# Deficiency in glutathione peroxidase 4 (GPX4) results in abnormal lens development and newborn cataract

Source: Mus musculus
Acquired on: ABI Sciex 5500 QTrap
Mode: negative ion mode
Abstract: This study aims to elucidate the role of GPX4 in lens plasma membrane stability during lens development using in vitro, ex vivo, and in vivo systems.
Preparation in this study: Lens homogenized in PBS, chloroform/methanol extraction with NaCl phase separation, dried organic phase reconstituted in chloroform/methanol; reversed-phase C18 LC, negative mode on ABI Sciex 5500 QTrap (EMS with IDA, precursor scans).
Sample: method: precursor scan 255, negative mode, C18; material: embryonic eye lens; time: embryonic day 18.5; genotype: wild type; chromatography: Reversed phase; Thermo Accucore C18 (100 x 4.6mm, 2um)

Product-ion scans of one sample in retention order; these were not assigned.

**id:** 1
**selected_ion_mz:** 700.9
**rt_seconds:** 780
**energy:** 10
# Mass	height
701.0	0.21
700.8	0.04
580.9	0.12
464.2	0.08
462.2	0.19
436.2	1.00
418.3	0.20
375.2	0.08
281.4	0.20
281.2	0.84
255.2	0.30
153.1	0.15

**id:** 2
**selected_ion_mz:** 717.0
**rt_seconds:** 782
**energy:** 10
# Mass	height
717.4	0.36
716.9	0.19
697.0	0.23
656.9	0.13
637.0	0.18
596.9	0.10
536.9	0.07
478.2	0.08
475.0	0.08
470.9	0.09
465.0	0.09
453.1	0.12
452.3	0.11
435.0	0.09
432.9	0.09
420.9	0.07
407.0	0.16
392.9	0.09
282.2	0.23
281.2	1.00
256.3	0.19
255.2	0.90

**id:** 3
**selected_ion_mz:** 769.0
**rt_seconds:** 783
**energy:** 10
# Mass	height
708.9	0.22
701.4	0.09
604.8	0.11
566.9	0.10
564.8	0.12
544.9	0.14
525.0	0.11
522.9	0.10
498.9	0.09
480.2	0.16
465.0	0.27
462.1	0.12
436.2	0.10
416.9	0.10
371.0	0.10
353.0	0.11
333.3	0.27
307.3	0.43
305.7	0.10
305.3	1.00
281.2	0.10
255.2	0.26

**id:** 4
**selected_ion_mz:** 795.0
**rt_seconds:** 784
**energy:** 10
# Mass	height
795.0	0.10
745.5	0.10
727.4	0.09
611.0	0.10
590.9	0.06
554.9	0.07
481.3	0.06
464.9	0.08
463.2	0.21
462.2	0.17
453.0	0.06
445.1	0.09
376.9	0.09
355.0	0.09
332.2	0.43
331.2	1.00
325.0	0.06
311.3	0.07
303.3	0.17
283.2	0.09
281.2	0.25
255.3	0.20

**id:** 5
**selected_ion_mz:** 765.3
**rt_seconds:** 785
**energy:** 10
# Mass	height
725.0	0.64
715.4	0.57
705.4	1.00
684.8	0.36
664.9	0.38
640.9	0.50
600.9	0.64
561.0	0.39
558.9	0.45
544.9	0.54
540.9	0.68
518.9	0.36
500.9	0.43
490.0	0.36
480.3	0.41
467.3	0.45
455.0	0.99
425.0	0.37
359.0	0.45
309.1	0.45
255.2	0.51
241.2	0.42

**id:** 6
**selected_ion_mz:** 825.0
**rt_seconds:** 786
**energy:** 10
# Mass	height
824.9	0.34
764.8	0.19
744.8	0.16
719.4	1.00
718.4	0.21
700.8	0.39
684.9	0.25
625.0	0.20
616.9	0.17
601.0	0.20
592.8	0.16
520.8	0.17
500.8	0.16
494.9	0.22
491.0	0.22
471.0	0.22
451.0	0.21
363.3	0.52
361.3	0.39
349.1	0.27
325.1	0.21
255.2	0.59

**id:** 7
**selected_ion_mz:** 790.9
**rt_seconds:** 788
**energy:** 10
# Mass	height
790.7	0.38
750.8	0.57
731.4	0.61
730.9	0.88
730.4	0.75
710.9	0.52
650.9	0.46
567.0	0.48
562.9	0.55
546.9	1.00
526.8	0.45
492.1	0.54
480.2	0.77
478.9	0.55
476.9	0.39
466.2	0.59
434.0	0.48
357.1	0.43
343.0	0.38
327.3	0.38
283.2	0.66
268.3	0.45

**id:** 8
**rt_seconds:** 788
# Mass	height
805.0	0.61
778.9	1.00
744.9	0.20
718.1	0.49
701.3	0.27
690.7	0.05
674.8	0.04

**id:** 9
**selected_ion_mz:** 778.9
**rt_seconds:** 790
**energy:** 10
# Mass	height
719.4	0.31
718.4	1.00
575.0	0.06
481.2	0.05
480.2	0.63
462.2	0.11
331.2	0.15
255.9	0.06
255.6	0.10
255.2	0.94

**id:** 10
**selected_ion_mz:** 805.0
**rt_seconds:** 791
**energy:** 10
# Mass	height
745.4	0.77
744.4	0.71
507.1	0.20
506.3	0.50
481.3	0.11
480.2	0.25
281.2	0.83
256.2	0.10
255.5	0.12
255.2	1.00

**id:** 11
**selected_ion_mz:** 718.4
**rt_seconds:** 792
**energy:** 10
# Mass	height
718.4	0.17
480.2	0.15
255.6	0.06
255.2	1.00

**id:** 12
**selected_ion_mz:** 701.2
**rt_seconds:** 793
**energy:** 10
# Mass	height
701.4	0.71
700.9	0.08
600.9	0.15
580.9	0.10
497.0	0.06
476.9	0.10
465.2	0.06
463.3	0.33
462.2	0.10
437.2	0.66
436.2	0.67
419.3	0.15
419.2	0.06
418.2	0.15
397.0	0.06
382.9	0.13
345.0	0.05
282.2	1.00
281.6	0.12
281.3	0.98
256.2	0.12
255.3	0.15

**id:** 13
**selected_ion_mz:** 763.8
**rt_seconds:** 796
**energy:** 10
# Mass	height
717.4	0.31
703.9	0.09
703.4	1.00
519.9	0.14
512.0	0.26
465.3	0.17
439.9	0.29
381.9	0.14

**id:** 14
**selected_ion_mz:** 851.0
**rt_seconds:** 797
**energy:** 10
# Mass	height
850.9	0.50
830.8	0.11
810.9	0.24
745.4	1.00
744.4	0.75
710.8	0.27
686.8	0.18
666.9	0.16
646.8	0.14
586.8	0.16
526.9	0.21
507.0	0.14
506.2	0.58
480.2	0.55
479.0	0.16
463.0	0.11
447.0	0.10
407.0	0.29
399.0	0.12
339.1	0.10
281.2	0.41
255.2	0.15

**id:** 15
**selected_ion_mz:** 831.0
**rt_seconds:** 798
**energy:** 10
# Mass	height
810.8	0.05
771.4	0.32
770.4	0.55
702.9	0.06
606.9	0.05
566.9	0.05
517.0	0.04
507.3	0.12
506.3	0.46
500.9	0.08
488.2	0.06
440.9	0.05
309.2	0.20
307.4	0.04
307.2	0.22
282.3	0.06
282.1	0.09
281.3	1.00

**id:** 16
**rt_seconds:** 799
# Mass	height
805.0	0.59
778.9	1.00
744.9	0.14
718.7	0.40
701.1	0.14

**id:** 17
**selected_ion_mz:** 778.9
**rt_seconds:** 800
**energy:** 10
# Mass	height
719.3	0.07
718.4	0.69
480.2	0.45
255.7	0.08
255.2	1.00

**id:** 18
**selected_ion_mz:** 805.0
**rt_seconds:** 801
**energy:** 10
# Mass	height
745.4	1.00
744.4	0.33
506.2	0.07
481.2	0.30
480.2	0.26
462.3	0.07
424.9	0.05
281.2	0.33
256.2	0.07
255.2	0.57

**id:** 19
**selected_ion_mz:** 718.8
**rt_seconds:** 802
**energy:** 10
# Mass	height
718.9	0.04
698.9	0.06
534.9	0.06
515.0	0.04
480.2	0.22
467.0	0.06
371.0	0.05
315.1	0.05
283.3	0.08
255.2	1.00

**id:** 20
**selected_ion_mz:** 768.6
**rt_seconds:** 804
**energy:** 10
# Mass	height
768.8	0.11
768.4	0.05
718.4	0.33
700.3	0.05
604.9	0.06
565.2	0.06
524.9	0.22
483.2	0.07
480.2	0.35
462.2	0.07
458.9	0.06
436.3	0.08
333.2	0.18
307.8	0.06
307.2	0.23
305.2	1.00
304.2	0.07
303.3	0.07
281.2	0.09
255.2	0.47

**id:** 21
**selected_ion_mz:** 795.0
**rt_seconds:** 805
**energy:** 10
# Mass	height
795.3	0.55
795.0	0.34
794.8	0.97
774.9	0.45
745.4	0.89
714.9	0.51
630.9	0.62
610.9	0.66
594.9	0.38
550.9	0.86
530.9	0.58
520.9	0.44
500.9	0.39
494.9	0.39
423.0	0.32
407.0	0.38
401.0	0.41
332.2	0.34
331.2	1.00
327.1	0.34
281.2	0.90
256.3	0.34

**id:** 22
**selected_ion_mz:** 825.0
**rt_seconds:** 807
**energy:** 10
# Mass	height
824.9	0.54
764.9	0.24
744.9	0.36
719.4	1.00
718.3	0.19
582.8	0.33
577.0	0.23
574.9	0.19
533.0	0.24
512.9	0.20
485.0	0.23
481.2	0.22
480.3	0.53
475.1	0.16
462.9	0.15
443.0	0.16
422.9	0.15
420.0	0.16
414.8	0.16
369.0	0.15
347.0	0.19
255.2	0.49

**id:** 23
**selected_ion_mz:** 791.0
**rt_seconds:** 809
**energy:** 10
# Mass	height
790.9	1.00
770.9	0.73
690.8	0.67
670.9	0.48
650.9	0.57
646.9	0.36
630.9	0.55
626.9	0.60
623.0	0.40
606.9	0.42
586.9	0.71
566.9	0.84
549.0	0.57
540.8	0.51
538.9	0.41
526.9	0.77
503.0	0.36
487.0	0.52
474.9	0.53
422.9	0.35
395.0	0.55
283.3	0.67

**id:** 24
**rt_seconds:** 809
# Mass	height
805.0	0.66
778.9	1.00
744.8	0.20
718.6	0.36
701.0	0.11

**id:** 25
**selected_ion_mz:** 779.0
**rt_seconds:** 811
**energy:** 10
# Mass	height
719.4	0.48
718.4	0.27
618.9	0.06
575.0	0.05
534.9	0.05
481.2	0.16
480.2	0.36
446.9	0.06
407.0	0.05
331.3	0.09
256.6	0.05
256.2	0.29
255.7	0.05
255.2	1.00

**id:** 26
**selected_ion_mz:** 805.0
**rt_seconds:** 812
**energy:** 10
# Mass	height
745.4	0.77
744.4	0.82
600.8	0.06
535.0	0.08
507.2	0.07
506.2	0.56
492.0	0.06
481.2	0.13
480.2	0.45
451.9	0.04
417.1	0.05
327.1	0.15
282.2	0.17
281.7	0.10
281.2	1.00
256.3	0.05
255.6	0.18
255.2	0.81
253.2	0.08

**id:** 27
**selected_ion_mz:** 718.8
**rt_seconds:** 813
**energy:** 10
# Mass	height
718.9	0.14
718.6	0.04
590.9	0.07
480.2	0.13
429.1	0.05
414.9	0.08
371.0	0.04
255.2	1.00

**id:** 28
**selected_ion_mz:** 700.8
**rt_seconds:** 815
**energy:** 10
# Mass	height
700.9	0.12
700.4	0.22
601.0	0.17
553.0	0.06
540.8	0.08
520.9	0.08
516.9	0.09
470.9	0.09
462.2	0.06
444.2	0.08
436.2	0.60
430.9	0.06
422.9	0.05
418.4	0.05
418.2	0.21
375.2	0.11
281.8	0.08
281.2	1.00
255.2	0.25

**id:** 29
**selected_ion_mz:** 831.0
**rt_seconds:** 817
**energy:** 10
# Mass	height
771.6	0.05
771.4	0.32
770.9	0.05
770.5	1.00
646.8	0.06
525.8	0.05
508.3	0.08
507.3	0.21
506.2	0.16
356.9	0.07
308.4	0.05
307.2	0.28
282.3	0.18
281.2	0.48
255.1	0.08

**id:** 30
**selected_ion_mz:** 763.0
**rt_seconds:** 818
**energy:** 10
# Mass	height
762.9	1.00
742.8	0.48
722.9	0.36
716.5	0.84
702.8	0.48
658.8	0.32
599.1	0.32
556.8	0.48
553.0	0.76
538.9	0.36
518.9	0.40
515.0	0.60
491.0	0.28
468.9	0.48
453.1	0.40
449.0	0.48
434.9	0.60
418.9	0.80
379.1	0.32
360.9	0.72
334.1	0.32
300.0	0.88

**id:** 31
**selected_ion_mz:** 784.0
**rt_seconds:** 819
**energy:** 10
# Mass	height
783.9	1.00
764.0	0.86
743.9	0.37
723.9	0.45
683.9	0.31
679.9	0.42
643.8	0.31
619.9	0.57
604.0	0.32
599.9	0.46
583.9	0.32
559.9	0.71
539.9	0.42
538.0	0.33
519.9	0.36
474.1	0.36
465.9	0.40
455.9	0.47
378.2	0.40
363.0	0.44
338.2	0.36
337.3	0.41

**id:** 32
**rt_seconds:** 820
# Mass	height
805.0	0.88
779.0	1.00
744.9	0.24
718.5	0.45
701.0	0.07

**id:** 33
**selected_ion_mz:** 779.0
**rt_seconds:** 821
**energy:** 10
# Mass	height
719.4	0.41
718.4	0.26
506.8	0.06
481.2	0.28
480.2	0.30
428.9	0.06
332.1	0.05
331.4	0.05
256.2	0.18
255.2	1.00

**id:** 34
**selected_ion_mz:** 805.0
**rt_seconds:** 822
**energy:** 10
# Mass	height
804.9	0.05
745.7	0.04
745.4	0.82
744.9	0.05
744.4	0.81
621.0	0.06
565.0	0.05
507.2	0.24
506.2	0.33
490.0	0.06
488.2	0.04
481.6	0.09
481.2	0.11
480.2	0.27
463.2	0.06
341.0	0.07
282.2	0.27
281.2	1.00
256.2	0.12
255.6	0.20
255.2	0.80
253.2	0.04

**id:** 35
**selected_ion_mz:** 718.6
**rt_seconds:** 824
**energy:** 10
# Mass	height
718.9	0.12
718.5	0.17
480.2	0.20
479.0	0.04
462.2	0.05
255.2	1.00

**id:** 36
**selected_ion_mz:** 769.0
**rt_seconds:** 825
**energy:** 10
# Mass	height
768.9	1.00
748.8	0.36
668.9	0.34
628.9	0.43
604.9	0.43
588.8	0.57
584.9	0.89
569.0	0.79
544.9	0.80
504.9	0.36
502.8	0.46
500.9	0.46
499.0	0.48
496.9	0.46
462.9	0.52
460.8	0.50
436.9	0.43
402.9	0.54
351.0	0.46
335.0	0.32
305.0	0.39
255.2	0.48

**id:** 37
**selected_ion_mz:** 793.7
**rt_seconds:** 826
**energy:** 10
# Mass	height
793.9	0.60
793.4	0.38
773.9	0.35
733.9	0.18
733.4	0.94
713.9	0.22
669.9	0.16
633.9	0.18
589.9	0.16
569.9	0.18
562.9	0.20
495.3	0.24
489.9	0.16
481.2	0.17
480.3	0.24
471.9	0.16
465.2	1.00
463.0	0.16
331.3	0.29
330.2	0.40
329.1	0.21
255.3	0.27

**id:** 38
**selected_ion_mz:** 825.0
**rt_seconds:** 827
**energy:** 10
# Mass	height
824.8	0.75
804.9	0.49
725.0	0.60
719.4	1.00
718.5	0.74
665.0	0.27
660.8	0.59
640.9	0.27
600.9	0.45
561.0	0.37
540.9	0.38
516.9	0.33
512.9	0.44
492.9	0.36
480.2	0.33
460.9	0.23
458.9	0.25
406.0	0.21
374.9	0.19
283.3	0.19
256.2	0.21
255.3	0.71

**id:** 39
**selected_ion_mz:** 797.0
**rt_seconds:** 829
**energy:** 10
# Mass	height
796.9	1.00
776.9	0.34
756.9	0.19
736.9	0.21
716.9	0.27
696.9	0.24
633.0	0.27
612.9	0.44
610.9	0.22
596.9	0.20
592.9	0.31
586.9	0.20
572.9	0.45
552.9	0.24
545.0	0.26
532.9	0.33
512.9	0.25
489.0	0.20
481.0	0.23
454.9	0.18
416.9	0.28
333.3	0.22

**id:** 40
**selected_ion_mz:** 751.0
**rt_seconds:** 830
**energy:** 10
# Mass	height
750.9	0.77
730.9	0.27
710.8	0.45
690.9	0.54
587.0	0.32
566.9	0.64
551.0	0.43
546.8	0.38
539.0	0.40
526.9	0.53
507.0	0.46
498.9	0.29
486.9	0.31
465.2	0.26
464.2	0.32
446.9	0.36
442.9	0.29
415.0	0.27
375.0	0.29
332.2	0.28
304.3	0.34
303.2	1.00

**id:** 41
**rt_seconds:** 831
# Mass	height
805.1	0.61
791.8	0.07
778.8	1.00
744.9	0.27
718.4	0.24
701.6	0.10

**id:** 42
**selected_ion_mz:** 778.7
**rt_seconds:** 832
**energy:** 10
# Mass	height
718.4	1.00
575.0	0.06
480.2	0.60
333.3	0.11
255.2	0.77

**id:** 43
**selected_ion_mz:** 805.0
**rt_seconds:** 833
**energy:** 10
# Mass	height
745.4	1.00
744.4	0.84
507.3	0.13
506.2	0.15
488.3	0.08
481.2	0.11
480.2	0.64
434.8	0.08
385.0	0.14
282.3	0.08
281.3	0.65
256.3	0.09
255.2	0.72

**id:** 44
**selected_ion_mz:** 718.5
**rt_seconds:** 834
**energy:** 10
# Mass	height
718.4	0.38
480.2	0.14
449.1	0.05
383.0	0.08
311.0	0.09
255.2	1.00

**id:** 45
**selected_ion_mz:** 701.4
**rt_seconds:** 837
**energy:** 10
# Mass	height
701.7	0.10
701.4	0.63
680.8	0.27
599.3	0.29
536.9	0.12
497.0	0.18
491.0	0.08
485.0	0.16
476.8	0.20
465.0	0.27
451.0	0.16
437.2	0.76
436.9	0.14
436.2	0.39
419.1	0.51
418.2	0.41
401.2	0.41
397.0	0.18
282.2	0.41
281.2	1.00
256.3	0.31
255.3	0.41

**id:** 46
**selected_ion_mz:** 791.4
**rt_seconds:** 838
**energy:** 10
# Mass	height
731.4	1.00
730.8	0.07
730.5	0.08
566.9	0.05
555.9	0.08
541.1	0.05
526.9	0.06
493.3	0.81
492.3	0.75
486.9	0.04
475.2	0.16
474.3	0.17
454.9	0.04
404.2	0.14
403.2	0.15
256.2	0.39
255.3	0.47

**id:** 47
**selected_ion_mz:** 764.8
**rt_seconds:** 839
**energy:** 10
# Mass	height
764.9	0.15
724.9	0.11
718.4	0.10
704.9	0.10
704.4	0.51
664.9	0.11
624.9	0.18
604.9	0.09
600.9	0.29
598.9	0.13
580.9	0.12
565.0	0.14
563.5	0.09
560.9	0.19
540.9	0.23
521.0	0.12
491.0	0.11
466.2	1.00
465.2	0.10
448.3	0.16
410.9	0.11
255.2	0.49

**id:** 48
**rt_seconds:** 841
# Mass	height
832.9	0.05
805.3	0.91
791.1	0.22
778.8	1.00
769.8	0.05
764.5	0.05
745.7	0.16
718.6	0.41
701.6	0.10

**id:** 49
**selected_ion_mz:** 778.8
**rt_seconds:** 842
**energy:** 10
# Mass	height
718.4	0.60
615.0	0.06
480.3	0.40
462.2	0.13
255.2	1.00

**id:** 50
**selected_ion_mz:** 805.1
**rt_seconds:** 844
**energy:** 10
# Mass	height
804.9	0.06
784.9	0.06
745.4	1.00
744.4	0.06
664.8	0.08
571.0	0.15
507.3	0.14
506.4	0.06
506.2	0.05
481.3	0.32
480.2	0.19
401.0	0.12
282.2	0.16
281.2	0.67
256.2	0.20
255.4	0.12
255.2	0.29

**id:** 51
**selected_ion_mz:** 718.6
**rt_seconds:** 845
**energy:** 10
# Mass	height
718.9	0.07
718.4	0.18
698.9	0.14
678.9	0.08
658.9	0.04
639.0	0.12
578.8	0.11
575.0	0.08
494.8	0.08
480.2	0.15
431.0	0.05
317.1	0.06
255.7	0.04
255.2	1.00

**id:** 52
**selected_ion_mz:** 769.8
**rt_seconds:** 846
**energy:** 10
# Mass	height
770.0	0.12
769.5	1.00
729.9	0.10
719.4	0.20
631.9	0.03
626.0	0.06
602.0	0.03
585.9	0.04
576.1	0.07
570.1	0.09
569.8	0.06
520.9	0.04
483.9	0.03
481.2	0.09
460.9	0.05
412.0	0.04
388.0	0.13
308.2	0.07
307.0	0.03
306.3	0.05
305.2	0.05
256.2	0.16

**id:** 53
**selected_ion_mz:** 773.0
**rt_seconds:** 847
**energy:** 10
# Mass	height
772.9	0.34
752.9	0.22
732.9	0.29
673.0	0.40
633.0	0.21
608.9	0.16
589.0	0.51
568.8	0.25
524.9	0.19
517.0	0.25
508.9	0.28
507.1	0.16
489.0	0.15
481.0	0.16
474.9	0.23
450.9	0.22
411.0	0.19
406.9	0.22
331.2	0.21
309.3	0.61
282.2	0.19
281.3	1.00

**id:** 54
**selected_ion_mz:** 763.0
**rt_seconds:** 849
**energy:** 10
# Mass	height
762.9	1.00
742.9	0.63
717.4	0.34
716.5	0.77
702.8	0.36
663.0	0.36
622.9	0.35
618.9	0.51
616.9	0.33
582.9	0.42
579.0	0.51
558.9	0.36
556.8	0.43
538.9	0.33
519.0	0.47
491.0	0.34
476.9	0.34
452.9	0.34
417.0	0.34
394.9	0.57
375.0	0.44
333.0	0.32

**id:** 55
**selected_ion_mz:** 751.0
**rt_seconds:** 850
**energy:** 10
# Mass	height
750.8	1.00
730.8	0.47
690.9	0.36
670.9	0.24
587.0	0.41
566.8	0.45
526.9	0.26
513.0	0.26
497.0	0.18
464.3	0.23
450.9	0.37
447.1	0.17
438.9	0.24
431.0	0.17
426.9	0.19
397.0	0.30
383.0	0.20
355.1	0.28
331.4	0.26
325.0	0.19
305.0	0.22
303.2	0.22

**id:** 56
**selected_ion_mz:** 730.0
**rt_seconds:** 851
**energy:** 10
# Mass	height
729.9	0.80
709.9	0.36
689.9	0.25
669.9	0.39
649.9	0.15
629.9	0.21
589.9	0.19
585.9	0.21
569.9	0.18
565.9	0.15
545.8	0.14
529.9	0.22
505.9	0.18
498.0	0.15
497.1	0.14
492.3	1.00
474.2	0.27
466.2	0.26
463.0	0.18
403.2	0.29
281.2	0.22
255.2	0.65

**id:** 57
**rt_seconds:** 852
# Mass	height
833.0	0.08
805.8	0.81
791.0	0.21
778.9	1.00
764.6	0.08
745.4	0.39
730.9	0.06
718.2	0.37
701.3	0.08

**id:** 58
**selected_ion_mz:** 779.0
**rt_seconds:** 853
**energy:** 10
# Mass	height
719.4	0.73
718.4	0.35
658.8	0.05
594.9	0.05
574.9	0.05
572.9	0.06
570.9	0.06
554.9	0.05
534.9	0.05
530.8	0.06
526.0	0.06
481.2	0.18
480.2	0.30
463.2	0.04
366.9	0.04
256.2	0.29
255.2	1.00

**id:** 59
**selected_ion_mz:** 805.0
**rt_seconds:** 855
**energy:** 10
# Mass	height
804.8	0.20
745.4	1.00
744.4	0.62
724.9	0.06
684.9	0.09
604.9	0.19
540.8	0.09
539.0	0.13
530.9	0.10
507.2	0.28
506.2	0.22
488.2	0.20
481.2	0.24
480.3	0.18
282.2	0.33
281.2	0.64
256.2	0.26
255.4	0.22
255.2	0.47

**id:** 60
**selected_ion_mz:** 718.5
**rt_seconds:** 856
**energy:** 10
# Mass	height
718.6	0.05
718.4	0.35
698.9	0.05
534.8	0.16
533.0	0.10
489.1	0.10
480.2	0.35
454.9	0.08
446.9	0.04
283.3	0.09
255.3	1.00

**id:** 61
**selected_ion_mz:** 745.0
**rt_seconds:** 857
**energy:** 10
# Mass	height
744.9	1.00
725.0	0.45
704.8	0.58
684.9	0.27
664.9	0.35
644.8	0.39
605.0	0.46
580.9	0.54
536.9	0.26
524.9	0.29
520.9	0.25
514.9	0.31
500.9	0.37
481.0	0.32
444.9	0.46
408.9	0.27
401.0	0.25
303.0	0.25
283.3	0.40
282.3	0.36
281.2	0.98
255.3	0.62

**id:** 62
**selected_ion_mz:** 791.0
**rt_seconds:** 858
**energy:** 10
# Mass	height
771.0	0.09
731.5	0.52
730.4	0.55
690.8	0.06
606.9	0.09
578.2	0.09
567.0	0.05
529.7	0.04
494.3	0.07
493.2	0.34
492.9	0.05
492.2	1.00
481.0	0.05
474.3	0.25
466.3	0.05
458.9	0.04
426.9	0.04
403.2	0.11
345.0	0.06
309.2	0.04
256.3	0.06
255.2	0.60

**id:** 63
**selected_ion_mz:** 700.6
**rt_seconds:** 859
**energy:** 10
# Mass	height
701.0	0.11
700.8	0.11
700.4	0.36
680.8	0.08
600.8	0.08
582.8	0.06
516.9	0.12
502.9	0.12
490.9	0.10
489.0	0.13
476.9	0.11
475.2	0.10
462.2	0.09
444.2	0.08
436.2	1.00
418.2	0.19
375.4	0.08
370.9	0.09
281.2	0.84
255.4	0.08
255.2	0.14
253.2	0.08
